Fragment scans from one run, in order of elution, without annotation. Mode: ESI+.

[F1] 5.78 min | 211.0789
86.069: 17
98.028: 11
99.062: 1
100.043: 2
110.049: 1
125.033: 1
138.085: 4
140.100: 1
154.026: 7
155.036: 1
155.101: 3
161.953: 1
174.849: 1
183.093: 15
184.093: 1
185.005: 1
185.105: 1
189.029: 3
193.103: 1
194.059: 1
195.060: 1
211.079: 100

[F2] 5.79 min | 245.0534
86.069: 13
98.029: 14
99.025: 8
120.044: 40
121.046: 15
122.046: 9
148.041: 7
154.025: 13
155.030: 9
159.026: 9
180.916: 17
181.038: 21
183.919: 9
200.060: 7
217.063: 7
221.077: 3
226.109: 6
227.113: 7
229.961: 7
245.053: 100

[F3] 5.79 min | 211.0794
84.933: 2
86.069: 20
87.064: 1
96.051: 2
98.032: 4
99.060: 1
114.053: 1
115.058: 1
124.860: 1
127.047: 2
133.004: 1
138.091: 3
151.003: 2
153.021: 1
154.025: 7
165.048: 1
180.023: 3
182.033: 2
183.091: 7
184.097: 1
185.108: 2
211.079: 100

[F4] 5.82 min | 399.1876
133.024: 3
134.958: 3
135.930: 2
167.013: 2
175.085: 3
186.887: 3
217.034: 3
232.019: 3
253.039: 3
261.042: 2
269.993: 2
286.231: 2
289.025: 3
294.962: 3
303.034: 3
309.077: 3
310.090: 4
343.098: 2
354.949: 2
379.205: 5
380.682: 2
399.188: 100

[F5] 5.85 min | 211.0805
86.053: 2
86.070: 13
98.027: 11
114.058: 4
119.023: 1
123.065: 2
125.948: 1
138.085: 5
139.086: 2
154.029: 8
155.031: 2
155.108: 4
166.070: 2
167.073: 1
183.073: 1
183.100: 3
189.922: 2
194.074: 2
208.051: 1
211.080: 100

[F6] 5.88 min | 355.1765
76.980: 7
94.987: 8
109.068: 11
126.051: 6
129.030: 7
135.047: 5
141.068: 6
193.927: 5
198.986: 6
201.027: 5
242.992: 5
254.985: 6
260.961: 5
262.081: 5
289.021: 7
299.982: 5
313.201: 7
331.187: 7
334.045: 5
339.044: 5
340.200: 7
355.175: 100

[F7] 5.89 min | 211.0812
83.060: 2
86.069: 18
97.068: 2
98.029: 13
99.035: 2
114.060: 3
127.051: 1
138.080: 2
153.020: 4
154.027: 2
155.106: 3
157.985: 1
164.965: 2
166.975: 1
182.045: 2
183.089: 4
183.108: 3
185.071: 2
185.105: 1
194.060: 2
196.078: 3
211.081: 100

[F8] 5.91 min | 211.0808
81.044: 2
84.053: 1
86.070: 21
87.028: 1
98.030: 8
114.054: 6
127.047: 1
138.082: 3
148.068: 2
154.028: 5
155.031: 4
155.108: 2
165.096: 2
168.093: 2
180.100: 1
183.096: 7
184.099: 2
193.015: 1
193.063: 1
211.081: 100

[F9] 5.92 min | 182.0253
76.980: 10
93.924: 5
107.026: 5
118.028: 7
126.924: 8
127.085: 7
139.014: 7
140.921: 6
150.033: 5
153.088: 6
154.096: 8
157.058: 5
158.965: 5
160.005: 7
164.022: 20
165.053: 20
169.007: 14
182.028: 100

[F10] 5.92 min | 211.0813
82.038: 1
86.070: 21
87.072: 2
93.044: 1
97.034: 1
98.031: 3
114.034: 1
120.946: 1
126.037: 1
136.077: 1
138.082: 3
154.025: 5
163.058: 1
164.061: 1
166.074: 2
169.046: 1
171.131: 1
175.087: 1
183.095: 11
186.966: 1
195.018: 1
211.081: 100

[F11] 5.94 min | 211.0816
82.037: 2
86.033: 2
86.071: 32
87.075: 2
97.032: 2
98.029: 5
114.057: 2
115.061: 2
122.060: 1
125.026: 2
135.048: 3
149.014: 2
153.021: 3
154.027: 10
155.109: 2
161.024: 3
166.075: 3
183.093: 12
190.061: 2
193.101: 3
206.993: 2
211.081: 100

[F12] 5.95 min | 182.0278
85.049: 6
97.068: 7
122.048: 4
127.008: 4
133.035: 6
138.048: 3
139.022: 11
139.038: 8
139.878: 6
140.019: 5
153.095: 6
155.070: 24
156.084: 5
158.916: 8
162.934: 10
164.020: 9
165.016: 6
165.049: 6
182.027: 100

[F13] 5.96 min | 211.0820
86.070: 16
97.034: 1
98.014: 1
98.030: 8
114.056: 3
129.007: 2
138.085: 4
154.027: 2
155.107: 1
167.102: 1
171.060: 1
183.059: 2
183.094: 5
184.103: 1
187.015: 1
211.082: 100

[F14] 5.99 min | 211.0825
86.071: 16
87.072: 3
95.041: 1
95.056: 1
98.027: 6
110.026: 1
114.021: 1
114.056: 1
126.087: 1
138.087: 3
139.090: 1
153.024: 2
154.027: 6
155.108: 2
164.064: 2
167.081: 2
174.843: 1
183.093: 12
184.104: 3
189.029: 2
195.949: 1
211.083: 100

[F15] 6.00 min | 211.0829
86.070: 17
95.040: 1
98.030: 7
99.031: 1
101.953: 1
114.058: 4
128.010: 1
136.087: 1
138.084: 7
139.090: 1
141.061: 2
154.027: 8
155.039: 2
155.107: 3
156.114: 1
168.066: 1
168.088: 2
180.044: 1
183.093: 2
192.862: 1
194.058: 2
211.082: 100

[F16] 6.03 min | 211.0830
85.040: 1
86.070: 13
87.074: 2
98.031: 3
110.027: 2
113.035: 1
114.058: 3
138.086: 4
154.002: 2
154.030: 2
155.036: 2
155.111: 2
166.075: 1
183.097: 8
184.102: 1
194.038: 1
200.020: 1
211.084: 100

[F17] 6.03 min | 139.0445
80.924: 7
94.034: 9
94.915: 5
109.044: 5
110.045: 5
115.926: 5
116.938: 6
120.009: 6
121.039: 13
121.998: 6
139.046: 100

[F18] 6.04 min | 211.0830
86.071: 25
87.070: 2
98.027: 6
105.003: 1
111.995: 1
113.078: 2
114.054: 5
126.041: 2
138.089: 3
139.998: 1
151.015: 1
153.018: 2
154.030: 10
155.026: 2
162.959: 1
165.006: 2
167.943: 2
183.097: 5
184.071: 1
184.102: 4
185.107: 2
211.082: 100

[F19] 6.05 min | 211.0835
86.070: 11
87.070: 2
98.031: 7
114.019: 1
114.058: 4
125.969: 1
138.088: 1
152.006: 2
153.020: 1
154.029: 2
155.111: 2
156.113: 2
157.973: 1
168.092: 1
168.941: 1
183.096: 6
192.135: 2
194.020: 1
209.062: 3
209.253: 1
211.083: 100

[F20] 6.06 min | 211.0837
82.037: 1
86.069: 13
87.075: 2
88.071: 1
97.037: 1
98.028: 2
114.059: 3
115.019: 1
126.950: 1
127.052: 1
138.086: 4
153.025: 1
154.031: 4
168.092: 1
170.908: 1
170.966: 1
182.021: 1
183.094: 3
183.160: 1
184.091: 1
185.111: 1
211.083: 100

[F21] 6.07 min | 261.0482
86.071: 12
107.018: 33
123.082: 8
130.962: 12
136.031: 22
137.903: 11
155.035: 9
179.964: 13
195.802: 15
214.081: 10
217.821: 14
218.866: 6
224.881: 15
230.057: 10
233.055: 10
235.136: 7
237.019: 11
245.020: 6
250.054: 14
254.037: 10
255.934: 9
261.048: 100

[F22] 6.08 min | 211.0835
84.932: 1
86.072: 17
87.072: 3
97.039: 1
98.029: 3
110.070: 2
114.054: 3
115.065: 1
126.073: 1
138.086: 2
147.025: 1
151.079: 1
154.027: 4
155.035: 1
155.111: 1
166.079: 1
167.066: 1
167.111: 1
183.100: 5
184.085: 1
196.037: 1
211.084: 100

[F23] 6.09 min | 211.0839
86.070: 23
87.076: 2
98.032: 6
111.996: 1
114.058: 3
125.034: 1
128.032: 1
137.066: 1
138.088: 6
154.028: 3
155.129: 1
156.106: 1
163.970: 1
165.044: 1
167.076: 1
179.092: 1
180.028: 1
183.095: 2
184.100: 2
189.953: 1
194.062: 1
211.083: 100

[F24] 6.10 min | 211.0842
86.072: 12
98.032: 10
110.029: 2
121.063: 1
126.054: 2
133.947: 2
138.087: 6
140.097: 1
154.030: 10
155.110: 2
166.075: 2
183.094: 13
184.106: 2
185.109: 1
193.079: 1
199.984: 2
206.988: 2
211.084: 100

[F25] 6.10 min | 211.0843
82.920: 1
86.070: 17
90.951: 1
98.031: 11
114.059: 1
138.088: 5
139.089: 1
153.027: 1
154.030: 3
155.111: 3
157.030: 1
166.072: 1
167.122: 1
174.850: 1
183.098: 3
184.094: 1
185.108: 1
186.968: 1
188.085: 1
189.973: 1
194.048: 1
211.084: 100

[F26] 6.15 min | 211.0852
84.054: 2
86.049: 2
86.071: 16
87.077: 1
98.031: 6
110.028: 2
114.058: 2
138.091: 2
139.013: 1
143.951: 1
153.022: 1
154.031: 8
155.037: 1
155.111: 2
157.055: 1
164.060: 1
167.014: 1
183.098: 9
191.996: 2
195.020: 1
209.058: 1
211.086: 100

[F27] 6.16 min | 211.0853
86.071: 15
87.077: 1
98.026: 1
112.078: 1
114.059: 2
125.944: 1
138.087: 2
153.001: 1
154.029: 2
166.077: 1
167.947: 1
169.031: 1
169.048: 1
183.099: 4
183.864: 1
185.117: 1
192.050: 1
194.064: 1
211.085: 100

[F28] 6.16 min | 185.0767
84.935: 19
86.071: 30
87.080: 16
102.941: 12
110.043: 9
114.921: 9
115.026: 11
115.968: 10
116.994: 13
117.911: 9
118.932: 8
132.928: 9
140.066: 20
153.917: 8
156.080: 9
159.923: 12
161.012: 8
161.913: 15
161.941: 9
166.975: 21
182.031: 14
185.078: 100

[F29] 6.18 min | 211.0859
86.070: 14
98.032: 3
113.040: 2
114.060: 13
126.938: 1
138.087: 6
139.089: 2
140.103: 3
154.029: 4
155.112: 2
156.106: 2
157.010: 1
166.073: 3
166.970: 1
167.074: 2
167.101: 2
182.068: 2
183.099: 14
185.116: 2
194.055: 2
195.037: 2
211.085: 100

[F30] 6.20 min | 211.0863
84.055: 1
86.072: 17
97.038: 1
98.032: 6
110.033: 1
114.059: 3
127.046: 1
138.088: 2
143.958: 1
154.033: 4
155.113: 1
155.924: 1
168.092: 1
171.911: 1
178.940: 1
183.099: 4
185.017: 1
186.933: 1
211.087: 100

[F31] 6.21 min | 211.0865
86.072: 17
87.074: 1
97.036: 2
98.034: 12
107.914: 2
114.024: 1
114.066: 3
127.053: 2
137.034: 1
138.095: 3
139.098: 1
150.036: 1
154.033: 11
155.030: 2
155.109: 4
166.018: 1
169.023: 1
183.068: 1
183.097: 7
184.126: 1
194.078: 1
211.086: 100

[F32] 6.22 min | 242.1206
84.023: 3
84.055: 6
85.016: 11
86.072: 8
112.044: 6
113.079: 9
114.078: 3
127.055: 4
129.065: 6
141.065: 5
141.099: 3
153.103: 3
170.059: 3
197.110: 3
210.032: 3
211.015: 3
213.096: 3
220.037: 3
225.097: 53
226.099: 7
233.842: 4
242.120: 100

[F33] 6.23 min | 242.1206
84.058: 7
85.017: 6
86.071: 6
96.053: 2
97.072: 2
110.041: 3
112.043: 2
113.075: 3
120.051: 3
129.066: 4
141.064: 12
154.038: 2
169.049: 2
170.059: 6
181.049: 2
181.097: 2
197.110: 6
198.110: 3
225.098: 66
226.098: 8
226.125: 2
242.122: 100

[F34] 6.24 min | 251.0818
82.028: 11
83.034: 3
85.014: 3
86.069: 7
93.013: 4
108.038: 2
110.042: 30
121.001: 3
121.043: 4
148.031: 2
165.998: 3
166.019: 7
178.085: 16
179.090: 5
183.050: 2
191.021: 4
195.060: 3
205.060: 2
223.095: 9
233.048: 2
234.056: 6
251.081: 100

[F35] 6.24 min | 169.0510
98.022: 9
121.039: 4
123.038: 10
137.066: 9
156.905: 9
156.993: 9
167.071: 10
169.051: 100

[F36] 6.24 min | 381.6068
91.029: 47
119.017: 42
129.031: 24
129.067: 48
130.073: 17
136.041: 100
147.006: 29
148.979: 15
181.043: 28
212.109: 11
215.077: 43
239.086: 47
239.963: 11
240.067: 13
292.047: 43
298.070: 11
341.075: 13
341.111: 20
343.145: 12
344.157: 13
350.098: 27
373.094: 13

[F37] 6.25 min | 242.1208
84.058: 6
84.097: 4
85.865: 3
86.072: 4
113.077: 4
120.042: 4
133.917: 3
141.025: 5
141.064: 13
152.096: 4
154.023: 5
169.053: 6
172.925: 3
178.876: 4
181.045: 7
197.114: 11
224.047: 6
225.099: 57
226.074: 4
226.100: 5
227.105: 3
242.122: 100

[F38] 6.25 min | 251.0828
81.016: 5
82.924: 5
91.028: 7
93.019: 6
95.037: 4
110.040: 29
147.044: 6
149.032: 9
166.017: 31
178.084: 9
185.998: 5
195.063: 5
203.824: 8
206.033: 6
206.076: 6
211.089: 8
216.862: 5
224.095: 6
227.038: 6
227.081: 8
229.011: 4
251.083: 100

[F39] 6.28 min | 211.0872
82.042: 2
86.072: 20
87.072: 4
98.035: 4
99.061: 1
105.011: 1
114.059: 9
127.052: 1
128.057: 1
134.063: 2
138.090: 5
152.052: 1
152.104: 2
154.032: 8
155.062: 2
155.113: 4
156.021: 1
166.077: 1
169.044: 1
183.098: 2
185.107: 2
211.088: 100

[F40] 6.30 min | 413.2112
110.063: 5
123.059: 6
131.051: 8
136.040: 6
146.017: 6
169.010: 6
184.013: 6
201.915: 5
203.010: 9
212.024: 6
214.969: 5
285.207: 6
310.056: 5
320.072: 13
326.076: 5
332.146: 6
364.856: 5
365.977: 4
370.916: 6
385.967: 6
411.175: 6
413.214: 100

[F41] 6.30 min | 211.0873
86.072: 19
87.076: 2
98.032: 8
114.060: 3
115.058: 2
138.089: 1
139.089: 1
150.014: 2
152.066: 1
154.030: 6
155.112: 2
179.028: 2
183.074: 1
183.096: 4
195.035: 1
204.943: 2
211.087: 100

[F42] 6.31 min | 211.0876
86.071: 11
96.059: 1
98.033: 7
100.953: 1
116.956: 2
125.034: 1
126.095: 2
127.051: 5
138.021: 1
138.090: 3
141.060: 1
153.030: 2
153.061: 1
154.030: 4
155.035: 1
155.113: 4
167.082: 2
183.102: 8
184.104: 2
211.088: 100

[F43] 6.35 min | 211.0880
86.073: 13
98.032: 6
98.069: 2
114.060: 5
136.075: 1
137.994: 1
149.841: 1
153.034: 2
154.032: 3
155.110: 2
170.047: 1
176.080: 2
177.057: 1
183.103: 5
191.106: 1
193.046: 3
211.089: 100

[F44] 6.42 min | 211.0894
86.073: 19
98.034: 11
113.006: 1
114.061: 6
123.062: 1
125.030: 2
127.054: 1
137.035: 1
138.090: 8
153.025: 2
154.013: 2
154.032: 5
155.039: 4
155.118: 3
166.978: 1
169.943: 1
183.101: 14
184.111: 1
185.111: 1
194.065: 2
207.816: 1
211.089: 100

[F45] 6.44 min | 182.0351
99.047: 12
126.983: 10
127.090: 14
137.938: 11
138.027: 8
140.023: 10
140.921: 9
151.044: 17
153.062: 11
153.100: 26
155.074: 16
156.089: 11
163.027: 10
163.867: 9
164.025: 24
169.008: 10
182.035: 100

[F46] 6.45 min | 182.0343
87.080: 8
91.030: 7
122.988: 7
124.008: 7
130.917: 9
138.094: 6
144.951: 7
153.092: 17
156.078: 8
156.097: 15
158.944: 8
163.051: 7
164.028: 19
182.033: 100

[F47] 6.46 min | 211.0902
86.073: 24
98.034: 5
99.031: 1
109.061: 1
110.039: 1
114.061: 7
115.062: 1
121.044: 1
127.056: 2
137.044: 2
138.087: 4
148.972: 2
154.039: 2
155.116: 5
156.117: 1
160.985: 2
167.115: 1
183.106: 5
184.099: 3
192.829: 2
195.033: 2
211.088: 100

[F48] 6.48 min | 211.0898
86.074: 12
98.032: 5
99.038: 1
109.038: 1
110.044: 1
114.059: 1
123.083: 3
138.090: 6
153.031: 3
154.033: 4
155.116: 2
156.091: 2
156.111: 2
164.036: 2
170.137: 2
171.068: 2
183.098: 5
189.034: 2
192.870: 1
193.022: 1
195.066: 2
211.089: 100

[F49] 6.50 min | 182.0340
86.072: 15
109.046: 10
110.037: 11
132.028: 9
133.045: 10
135.056: 7
137.049: 12
138.030: 8
140.030: 8
153.059: 5
153.093: 30
155.079: 23
158.870: 8
163.040: 9
164.027: 17
165.061: 11
182.032: 100

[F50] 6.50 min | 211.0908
86.075: 12
98.035: 7
99.039: 2
110.038: 1
114.061: 2
127.057: 2
128.918: 2
138.091: 5
140.072: 1
148.078: 1
152.087: 1
153.028: 2
154.031: 2
155.110: 3
166.029: 1
166.076: 1
168.113: 1
183.103: 3
184.105: 2
190.996: 1
194.064: 1
211.090: 100

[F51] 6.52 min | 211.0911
86.073: 19
87.075: 1
98.033: 4
113.043: 2
114.063: 3
115.061: 2
123.048: 1
126.046: 1
137.094: 2
138.093: 8
144.080: 1
150.972: 2
152.034: 1
154.033: 3
155.037: 1
167.013: 1
167.112: 2
183.102: 9
184.057: 2
193.079: 1
209.083: 2
211.091: 100

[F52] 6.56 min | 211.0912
86.073: 23
87.077: 2
96.044: 3
97.041: 2
98.034: 9
99.985: 2
113.040: 2
114.062: 13
128.036: 2
138.094: 6
139.096: 3
154.036: 11
165.025: 2
165.096: 2
166.076: 2
169.035: 2
183.101: 14
184.105: 3
192.056: 2
194.070: 3
205.985: 2
211.091: 100

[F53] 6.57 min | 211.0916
79.032: 1
86.073: 16
98.034: 7
114.061: 3
137.037: 1
138.030: 2
138.093: 7
143.938: 2
144.027: 1
153.025: 3
154.036: 7
155.115: 2
167.115: 3
183.082: 2
183.107: 4
185.122: 2
189.039: 2
211.091: 100

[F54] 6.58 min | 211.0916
86.073: 15
87.075: 1
98.036: 3
114.063: 5
115.061: 2
127.043: 1
138.095: 4
138.981: 2
140.094: 1
143.960: 1
154.033: 2
155.039: 1
155.069: 1
155.116: 1
166.101: 2
167.093: 1
183.108: 7
184.109: 1
185.116: 2
186.940: 1
193.089: 2
211.092: 100

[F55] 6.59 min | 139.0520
102.069: 11
109.049: 16
121.046: 33
136.016: 10
139.050: 100

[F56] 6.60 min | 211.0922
86.074: 11
98.035: 4
110.031: 1
114.054: 1
126.098: 1
127.054: 2
133.029: 1
138.091: 1
139.097: 2
154.035: 10
155.116: 1
167.135: 2
168.119: 1
183.104: 9
184.110: 2
185.119: 2
194.073: 1
200.067: 1
211.092: 100

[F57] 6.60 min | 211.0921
86.076: 14
98.035: 10
109.047: 1
112.055: 1
114.062: 4
122.841: 1
129.071: 1
138.083: 2
139.093: 1
141.066: 2
151.014: 2
154.035: 5
155.119: 2
167.118: 1
173.896: 1
177.063: 1
183.106: 5
184.104: 1
194.071: 2
201.103: 1
206.892: 1
211.093: 100

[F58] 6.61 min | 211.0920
85.017: 2
86.075: 14
87.071: 2
98.034: 9
114.064: 6
115.923: 1
138.095: 8
154.036: 7
155.039: 1
155.114: 1
165.101: 1
167.108: 2
168.115: 1
175.093: 3
183.105: 12
184.991: 2
185.104: 2
196.023: 3
211.092: 100

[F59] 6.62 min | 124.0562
78.014: 9
106.045: 10
118.005: 10
124.057: 100

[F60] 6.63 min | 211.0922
80.029: 2
86.075: 14
87.078: 5
98.035: 14
114.062: 13
115.046: 2
115.065: 4
127.049: 4
135.068: 2
137.031: 2
138.093: 12
139.096: 2
150.031: 2
153.029: 2
154.035: 11
155.029: 4
155.116: 3
166.082: 3
183.104: 9
184.099: 3
193.029: 2
211.091: 100

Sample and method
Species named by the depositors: Escherichia coli
Mass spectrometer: maXis 4G
Extract: solid-phase extraction, methanol eluate
Material: culture supernatant
Medium: tryptic soy broth
Data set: AMG Bloom Attack
MassIVE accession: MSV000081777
